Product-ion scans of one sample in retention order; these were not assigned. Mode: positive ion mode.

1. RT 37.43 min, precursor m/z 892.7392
Large (above 50% of base peak):
574.507, 626.612, 809.594
Medium (10-50%):
79.051, 80.993, 91.055, 95.092, 106.105, 109.102, 146.988, 161.026, 184.070, 268.208, 339.029, 497.131, 573.507, 575.500, 577.591, 586.417, 599.439, 603.420, 604.672, 623.540, 749.524, 750.568, 751.057, 810.133, 850.679, 876.546
Small (below 10%):
265.269, 285.139, 312.251, 324.956, 331.076, 338.023, 505.406

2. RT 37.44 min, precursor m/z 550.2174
Large (above 50% of base peak):
384.780, 426.792
Medium (10-50%):
240.111, 356.755, 468.814, 510.781
Small (below 10%):
149.080, 166.948, 221.107, 222.102, 223.136, 224.088, 224.987, 225.951, 227.031, 238.918, 241.052, 242.072, 297.156, 298.070, 300.043, 300.828, 302.098, 313.115, 355.961, 372.153, 383.893, 398.783, 425.724, 441.006, 469.378, 497.379, 511.338

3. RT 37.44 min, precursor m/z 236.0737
Large (above 50% of base peak):
219.004, 236.077
Medium (10-50%):
55.986, 57.054, 95.036, 104.088, 105.106, 140.992, 180.088
Small (below 10%):
57.977, 58.923, 71.031, 74.007, 76.982, 102.103, 107.021, 109.107, 123.120, 124.100, 133.150, 135.148, 137.005, 152.025, 159.146, 171.136, 178.801, 179.160, 190.082, 194.155, 218.094

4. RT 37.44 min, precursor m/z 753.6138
Large (above 50% of base peak):
184.063
Medium (10-50%):
185.079, 186.066
Small (below 10%):
86.035, 570.521

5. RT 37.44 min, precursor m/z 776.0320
Large (above 50% of base peak):
512.966, 516.857, 717.918
Medium (10-50%):
386.796, 427.787, 428.816, 443.776, 470.968, 485.340, 486.047, 497.910, 511.029, 511.941, 515.708, 545.003, 555.006, 580.930, 593.921, 607.929, 608.272
Small (below 10%):
183.951, 357.818, 385.142, 400.938, 401.945, 444.786, 469.879, 472.908, 474.835, 523.666, 529.018, 543.208, 543.974, 565.833, 579.961, 594.249

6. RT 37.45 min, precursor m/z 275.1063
Large (above 50% of base peak):
105.047, 197.044
Medium (10-50%):
95.117, 107.136, 109.126, 123.155, 134.963, 137.031, 148.988, 201.061, 257.006
Small (below 10%):
44.900, 69.025, 83.057, 85.097, 88.928, 100.863, 111.058, 121.092, 125.122, 133.136, 145.129, 147.130, 151.018, 155.056, 158.978, 161.162, 163.114, 175.081, 177.056, 187.217, 189.021, 191.006, 215.113, 217.128, 233.119

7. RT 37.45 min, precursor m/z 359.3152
Large (above 50% of base peak):
99.050
Medium (10-50%):
100.062, 270.203
Small (below 10%):
54.961, 56.991, 68.979, 71.006, 73.015, 81.088, 83.023, 85.091, 91.021, 95.086, 96.927, 109.091, 111.019, 120.953, 123.023, 163.160, 177.079, 207.093, 226.108, 269.072, 341.152

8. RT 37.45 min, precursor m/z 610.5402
Large (above 50% of base peak):
313.283, 339.270, 577.499
Medium (10-50%):
239.099, 264.246, 311.329, 355.151, 422.762, 464.981, 479.839, 577.949
Small (below 10%):
70.885, 80.911, 95.043, 102.063, 109.112, 121.068, 123.143, 262.267, 285.183, 285.934, 295.072, 300.954, 310.999, 338.328, 352.936, 353.426, 357.050, 358.789, 367.686, 396.131, 421.106, 423.157, 470.756, 505.652, 506.982

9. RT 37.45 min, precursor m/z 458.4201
Large (above 50% of base peak):
127.128, 181.109, 203.211, 308.246
Medium (10-50%):
71.032, 101.973, 109.126, 153.140, 164.920, 185.087, 199.025, 218.000
Small (below 10%):
56.957, 82.955, 101.062, 116.140, 137.098, 158.996, 171.155, 192.146, 194.079, 202.233, 229.957, 261.144, 281.957, 293.092, 356.745, 358.687, 361.113, 372.165, 374.979, 381.026, 385.360, 405.373, 406.323, 408.438

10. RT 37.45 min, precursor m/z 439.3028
Large (above 50% of base peak):
327.055, 383.129
Medium (10-50%):
56.991, 379.349
Small (below 10%):
66.977, 69.061, 71.013, 85.088, 89.018, 95.081, 102.139, 109.043, 120.937, 127.061, 133.099, 135.176, 151.078, 155.076, 177.124, 211.041, 381.207

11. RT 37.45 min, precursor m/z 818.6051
Large (above 50% of base peak):
184.088
Medium (10-50%):
184.961, 521.392, 601.608, 759.596
Small (below 10%):
81.092, 83.063, 93.121, 94.937, 97.018, 109.126, 133.025, 135.020, 146.987, 183.110, 241.095, 245.184, 263.243, 264.166, 265.086, 519.398, 519.722, 520.538, 520.860, 522.430, 547.417, 573.415, 573.895, 600.448, 602.463, 603.654, 613.449, 635.317, 635.759, 697.530, 782.623

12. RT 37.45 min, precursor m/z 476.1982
Large (above 50% of base peak):
142.043
Medium (10-50%):
71.081, 73.075, 81.056, 83.077, 88.069, 123.123, 148.954, 150.003, 151.122, 167.071, 169.029, 191.088, 219.197, 221.081, 223.078, 224.127, 225.876, 226.773, 227.127, 239.150, 240.098, 240.966, 242.080, 296.191, 297.014, 298.077, 298.995, 301.084, 302.182, 356.034, 370.068, 371.892, 372.207, 412.222, 461.388

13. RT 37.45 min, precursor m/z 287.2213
Large (above 50% of base peak):
69.047, 99.031, 111.060, 269.150
Medium (10-50%):
54.994, 56.974, 64.913, 72.974, 81.021, 83.106, 84.987, 93.115, 95.087, 97.131, 105.036, 109.112, 121.043, 123.094, 124.964, 131.105, 135.009, 143.084, 146.991, 149.189, 159.011, 161.131, 161.893, 162.861, 163.204, 175.147, 185.107, 199.126, 203.088, 227.090, 229.052, 270.934

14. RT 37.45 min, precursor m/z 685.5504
Large (above 50% of base peak):
570.601
Medium (10-50%):
225.155, 355.183, 358.962, 359.956, 429.992
Small (below 10%):
70.981, 97.121, 154.987, 183.987, 185.960, 201.914, 238.920, 243.817, 286.328, 295.117, 298.868, 299.929, 300.931, 340.724, 353.167, 356.030, 398.152, 402.075, 428.997, 459.859, 475.260, 502.381, 519.671, 520.072, 525.745, 528.314, 553.851, 571.227, 598.624, 611.746

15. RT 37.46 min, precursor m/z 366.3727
Large (above 50% of base peak):
56.905, 101.106
Medium (10-50%):
58.984, 69.042, 71.035, 80.998, 88.015, 95.057, 97.073, 99.009, 100.033, 106.958, 109.068, 111.023, 114.113, 114.940, 123.041, 125.106, 132.913, 181.086, 184.111, 198.196, 199.023, 225.261, 261.045, 278.284, 331.358, 332.957, 348.375, 349.116, 356.824
Small (below 10%):
156.966, 223.043, 263.170, 284.196, 348.019

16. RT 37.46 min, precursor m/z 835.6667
Large (above 50% of base peak):
184.080, 652.658
Medium (10-50%):
86.118, 184.992, 776.683
Small (below 10%):
146.969, 630.556, 651.506

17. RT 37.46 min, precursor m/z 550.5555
Large (above 50% of base peak):
221.062, 224.988, 239.091, 299.100
Medium (10-50%):
148.974, 167.006, 227.082, 295.159, 355.064, 369.133
Small (below 10%):
70.986, 73.057, 80.984, 83.075, 91.012, 95.071, 125.143, 219.130, 237.151, 280.921, 284.079, 284.895, 313.029, 358.961, 382.757, 383.309, 392.175, 424.745, 466.505, 466.922, 500.657

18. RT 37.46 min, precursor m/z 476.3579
Large (above 50% of base peak):
221.152, 224.973, 239.001, 295.080, 299.029, 369.161
Medium (10-50%):
73.067, 148.991, 166.967, 281.046, 313.056, 355.044, 381.322
Small (below 10%):
91.004, 102.019, 117.021, 123.152, 159.131, 199.248, 202.040, 223.101, 226.975, 228.817, 284.964, 339.169, 476.357

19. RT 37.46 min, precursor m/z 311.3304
Large (above 50% of base peak):
221.030, 239.037
Medium (10-50%):
56.972, 73.051, 91.025, 225.044
Small (below 10%):
54.956, 69.024, 71.009, 81.050, 83.032, 85.086, 95.105, 97.116, 101.096, 107.062, 109.083, 111.092, 137.069, 145.126, 149.087, 167.015, 199.214, 226.968, 229.080, 236.959, 255.120, 293.285

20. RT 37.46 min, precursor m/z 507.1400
Large (above 50% of base peak):
123.054, 381.874
Medium (10-50%):
104.024, 123.983, 424.110
Small (below 10%):
69.029, 81.017, 85.046, 87.054, 109.126, 124.864, 177.090, 184.147, 204.873, 223.006, 224.121, 237.869, 257.192, 354.188, 367.393, 371.238, 395.721, 401.997, 410.914, 412.017, 418.952, 423.687, 424.920, 454.172, 465.877, 472.363, 473.326, 479.811, 490.189, 491.249, 497.946

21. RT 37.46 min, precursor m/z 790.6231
Large (above 50% of base peak):
184.098
Medium (10-50%):
185.111, 185.987, 493.473, 495.541, 517.416, 519.534, 545.542, 573.496, 575.520
Small (below 10%):
69.021, 81.087, 85.099, 86.013, 95.035, 97.089, 109.086, 121.053, 133.059, 135.064, 146.975, 261.116, 313.311, 491.444, 521.412, 547.508, 601.600, 649.466, 731.499

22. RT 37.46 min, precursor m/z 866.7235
Large (above 50% of base peak):
184.072, 547.379, 598.511, 722.514
Medium (10-50%):
79.019, 81.042, 82.963, 86.056, 109.011, 123.092, 146.958, 161.046, 175.126, 200.986, 203.135, 259.162, 263.034, 311.142, 313.328, 337.278, 519.682, 545.529, 547.831, 569.479, 571.387, 571.781, 573.564, 575.555, 593.430, 597.742, 599.416, 601.505, 767.928, 781.268, 781.613, 808.595

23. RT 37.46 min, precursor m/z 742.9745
Large (above 50% of base peak):
184.140, 495.900, 537.900, 619.774
Medium (10-50%):
398.891, 411.673, 412.095, 426.893, 453.794, 467.834, 469.687, 483.783, 510.810, 511.192, 525.068, 577.852, 620.091
Small (below 10%):
360.001, 383.916, 397.375, 424.712, 425.687, 426.437, 440.954, 453.485, 454.161, 469.084, 482.809, 494.786, 495.261, 524.662, 536.580, 537.449, 561.053, 575.611, 591.030

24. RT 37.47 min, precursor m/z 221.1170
Large (above 50% of base peak):
72.935, 73.995, 91.063, 92.075
Medium (10-50%):
86.953, 88.115, 95.025, 138.170, 161.858, 162.183, 165.954, 180.023, 194.109
Small (below 10%):
56.945, 60.921, 75.004, 76.989, 81.003, 96.023, 105.116, 107.021, 110.932, 119.982, 122.057, 134.043, 135.095, 137.166, 144.053, 152.196, 176.106, 179.071, 186.849, 204.078, 205.214, 206.996, 207.921

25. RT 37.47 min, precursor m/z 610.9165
Large (above 50% of base peak):
355.979
Medium (10-50%):
221.106, 239.056, 240.192, 284.943, 286.079, 354.943, 384.935, 426.758, 468.729, 469.118, 510.845, 514.904, 543.004, 575.507
Small (below 10%):
72.897, 222.009, 281.940, 299.183, 299.940, 313.257, 355.361, 357.047, 373.727, 374.364, 425.356, 427.129, 441.978, 472.565, 483.877, 498.663, 511.232, 515.273, 568.615, 593.120, 593.577

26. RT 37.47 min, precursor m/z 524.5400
Large (above 50% of base peak):
184.025
Medium (10-50%):
370.758, 398.652, 399.128, 440.832, 506.495
Small (below 10%):
57.048, 69.098, 71.056, 82.940, 85.059, 86.110, 111.104, 129.137, 216.097, 341.359, 397.756, 439.735, 482.032, 482.693

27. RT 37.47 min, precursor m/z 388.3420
Large (above 50% of base peak):
111.031, 128.983, 147.020
Medium (10-50%):
56.906, 71.035, 101.048, 284.962, 355.122
Small (below 10%):
72.905, 74.075, 83.083, 88.978, 90.951, 102.085, 132.970, 149.060, 150.021, 166.993, 168.132, 171.953, 222.085, 224.839, 225.874, 226.783, 227.199, 228.060, 228.941, 230.197, 241.133, 246.993, 299.206, 299.903, 301.840, 332.165, 360.920, 371.251

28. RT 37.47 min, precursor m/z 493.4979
Large (above 50% of base peak):
69.021, 71.021, 83.021, 85.059, 95.084, 97.047, 109.093, 121.164, 237.180, 475.301
Medium (10-50%):
56.972, 81.031, 100.090, 102.018, 110.932, 123.101, 129.125, 135.160, 139.177, 153.021, 163.051, 191.178, 197.221, 223.137, 273.003, 285.015, 335.068, 340.016, 397.465, 409.897, 433.328, 447.689, 475.708, 476.338, 479.939, 485.123

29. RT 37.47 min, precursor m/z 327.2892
Large (above 50% of base peak):
98.905
Medium (10-50%):
56.920, 95.099, 153.056, 174.967, 233.020, 251.074
Small (below 10%):
58.953, 67.045, 68.950, 81.083, 84.995, 88.956, 97.114, 107.118, 109.071, 113.043, 123.166, 136.944, 152.043, 155.171, 169.000, 171.088, 183.120, 201.906, 211.073, 214.805, 215.158, 225.269, 228.061, 229.172, 253.318, 267.211, 285.169, 291.138, 309.169

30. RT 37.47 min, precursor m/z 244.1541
Large (above 50% of base peak):
54.922, 82.988
Medium (10-50%):
72.943, 160.026, 215.963
Small (below 10%):
84.936, 102.895, 111.984, 114.004, 121.064, 125.127, 130.019, 131.890, 144.047, 147.981, 155.052, 157.957, 161.958, 169.979, 173.088, 180.129, 181.131, 188.069, 201.962, 226.236, 233.988

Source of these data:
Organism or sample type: Homo sapiens
Acquired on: Orbitrap Eclipse
Study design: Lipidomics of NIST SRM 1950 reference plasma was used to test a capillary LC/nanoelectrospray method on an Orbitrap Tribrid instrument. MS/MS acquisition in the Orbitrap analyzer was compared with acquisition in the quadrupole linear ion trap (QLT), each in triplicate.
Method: MS/MS in quadrupole linear ion trap
Material: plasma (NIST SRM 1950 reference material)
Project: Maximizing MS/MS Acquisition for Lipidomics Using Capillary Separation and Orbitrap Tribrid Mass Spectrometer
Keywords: lipidomics, nanoLC, tribrid instrument
